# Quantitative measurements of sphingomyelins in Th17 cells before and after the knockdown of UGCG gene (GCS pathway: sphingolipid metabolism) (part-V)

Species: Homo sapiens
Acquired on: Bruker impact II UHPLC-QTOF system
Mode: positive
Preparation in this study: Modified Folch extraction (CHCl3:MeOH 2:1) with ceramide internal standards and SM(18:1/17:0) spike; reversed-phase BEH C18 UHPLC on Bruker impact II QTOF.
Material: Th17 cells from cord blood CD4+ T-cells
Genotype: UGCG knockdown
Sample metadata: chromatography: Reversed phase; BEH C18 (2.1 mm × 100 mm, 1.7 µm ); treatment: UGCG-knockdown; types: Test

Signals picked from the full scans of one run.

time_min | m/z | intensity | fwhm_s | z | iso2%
3.46 | 1065.774 | 8.6e2 | 4 | - | -
3.46 | 340.251 | 7.7e2 | 6 | - | -
3.47 | 760.572 | 4.1e3 | 5 | 1 | 12
3.47 | 440.310 | 3.2e3 | 4 | 1 | -
3.47 | 464.310 | 1.8e3 | 5 | 1 | -
3.47 | 369.344 | 1.8e3 | 6 | 1 | -
3.47 | 313.270 | 1.3e3 | 7 | - | -
3.47 | 699.527 | 1.2e3 | 3 | - | -
3.47 | 430.237 | 9.5e2 | 16 | - | -
3.47 | 330.224 | 9.1e2 | 5 | - | -
3.47 | 743.517 | 7.5e2 | 4 | - | -
3.48 | 405.347 | 2.6e3 | 6 | 1 | -
3.48 | 672.414 | 1.2e3 | 8 | 1 | -
3.48 | 475.425 | 7.8e2 | 5 | - | -
3.48 | 677.454 | 7.4e2 | 11 | - | -
3.49 | 428.237 | 4.9e3 | 10 | - | -
3.49 | 694.460 | 4.4e3 | 5 | 1 | 16
3.49 | 295.296 | 2.7e3 | 4 | - | -
3.49 | 255.229 | 1.7e3 | 12 | 1 | -
3.49 | 446.151 | 1.1e3 | 9 | - | -
3.49 | 335.289 | 9.2e2 | 5 | - | -
3.49 | 270.240 | 8.6e2 | 5 | - | -
3.49 | 379.772 | 8.0e2 | 6 | - | -
3.49 | 399.391 | 4.5e3 | 5 | 1 | -
3.49 | 402.281 | 1.0e3 | 3 | - | -
3.50 | 353.338 | 5.8e3 | 5 | 1 | -
3.50 | 458.380 | 8.9e2 | 5 | - | -
3.51 | 355.066 | 2.6e3 | 5 | 1 | 22
3.51 | 554.458 | 1.8e3 | 5 | 1 | -
3.51 | 646.406 | 1.5e3 | 9 | 1 | -
3.51 | 676.450 | 1.4e3 | 8 | - | -
3.51 | 537.144 | 1.3e3 | 4 | 1 | -
3.51 | 519.135 | 1.2e3 | 4 | - | -
3.52 | 554.172 | 3.7e3 | 4 | 1 | 36
3.52 | 575.101 | 1.9e3 | 4 | 1 | 47
3.52 | 655.500 | 1.7e3 | 13 | 1 | 27
3.52 | 375.319 | 1.2e3 | 6 | - | -
3.52 | 418.277 | 1.2e3 | 4 | - | -
3.52 | 378.319 | 7.5e2 | 4 | - | -
3.52 | 520.135 | 7.5e2 | 4 | - | -
3.52 | 383.328 | 7.4e2 | 7 | - | -
3.53 | 371.359 | 2.3e3 | 6 | 1 | -
3.53 | 414.354 | 2.1e3 | 5 | 1 | -
3.53 | 449.221 | 1.6e3 | 9 | - | -
3.53 | 458.269 | 1.0e3 | 5 | 1 | -
3.53 | 474.243 | 9.6e2 | 4 | - | -
3.53 | 436.338 | 8.9e2 | 4 | - | -
3.53 | 451.220 | 7.6e2 | 10 | - | -
3.54 | 369.380 | 4.4e3 | 6 | 1 | -
3.54 | 406.240 | 2.0e3 | 5 | 1 | 18
3.54 | 226.985 | 1.8e3 | 64 | - | -
3.54 | 484.263 | 1.4e3 | 10 | - | -
3.54 | 300.287 | 9.7e2 | 5 | - | -
3.55 | 504.254 | 1.8e3 | 5 | 1 | -
3.55 | 608.386 | 1.0e3 | 12 | - | -
3.55 | 638.397 | 9.9e2 | 5 | 1 | -
3.55 | 539.294 | 2.4e3 | 5 | 1 | -
3.55 | 488.280 | 2.2e3 | 4 | 1 | -
3.55 | 386.376 | 2.1e3 | 9 | 1 | -
3.55 | 370.328 | 2.1e3 | 5 | - | -
3.55 | 523.320 | 1.8e3 | 4 | 1 | -
3.55 | 554.056 | 8.4e2 | 5 | 3 | -
3.55 | 552.405 | 7.5e2 | 4 | - | -
3.56 | 518.364 | 2.4e3 | 5 | 1 | -
3.56 | 392.309 | 1.2e3 | 6 | - | -
3.56 | 652.413 | 8.1e2 | 7 | 1 | -
3.58 | 510.432 | 1.8e3 | 5 | 1 | -
3.58 | 427.300 | 1.2e3 | 6 | - | -
3.58 | 777.541 | 1.1e3 | 4 | 2 | -
3.58 | 400.375 | 1.0e3 | 6 | - | -
3.58 | 428.371 | 9.6e2 | 5 | - | -
3.58 | 799.554 | 8.5e2 | 6 | 2 | -
3.59 | 455.289 | 2.1e3 | 4 | 1 | -
3.59 | 612.500 | 1.6e3 | 5 | 1 | -
3.59 | 400.354 | 1.3e3 | 6 | - | -
3.59 | 443.273 | 1.2e3 | 4 | - | -
3.59 | 754.526 | 9.4e2 | 5 | - | -
3.59 | 798.550 | 7.8e2 | 5 | - | -
3.60 | 755.528 | 1.6e3 | 5 | 2 | -
3.60 | 719.528 | 4.2e3 | 5 | 1 | 16
3.60 | 465.341 | 3.8e3 | 5 | 1 | 16
3.60 | 427.386 | 2.5e3 | 5 | - | -
3.60 | 733.514 | 1.9e3 | 5 | 2 | -
3.60 | 449.368 | 1.7e3 | 4 | - | -
3.60 | 708.478 | 9.8e2 | 13 | - | -
3.60 | 509.695 | 8.3e2 | 4 | - | -
3.61 | 734.518 | 1.1e3 | 4 | - | -
3.61 | 802.584 | 7.7e2 | 5 | - | -
3.61 | 758.553 | 7.4e2 | 5 | - | -
3.62 | 689.488 | 3.0e3 | 5 | 2 | -
3.62 | 711.502 | 2.2e3 | 5 | 2 | -
3.62 | 666.429 | 1.9e3 | 6 | - | -
3.63 | 562.323 | 1.7e3 | 4 | 1 | -
3.63 | 546.348 | 1.3e3 | 4 | - | -
3.63 | 710.500 | 9.9e2 | 6 | - | -
3.63 | 622.403 | 9.2e2 | 9 | 1 | -
3.63 | 348.316 | 8.4e2 | 5 | - | -
3.64 | 388.390 | 1.5e3 | 4 | 1 | -
3.65 | 385.375 | 3.9e3 | 6 | - | -
3.65 | 667.475 | 3.6e3 | 5 | 2 | -
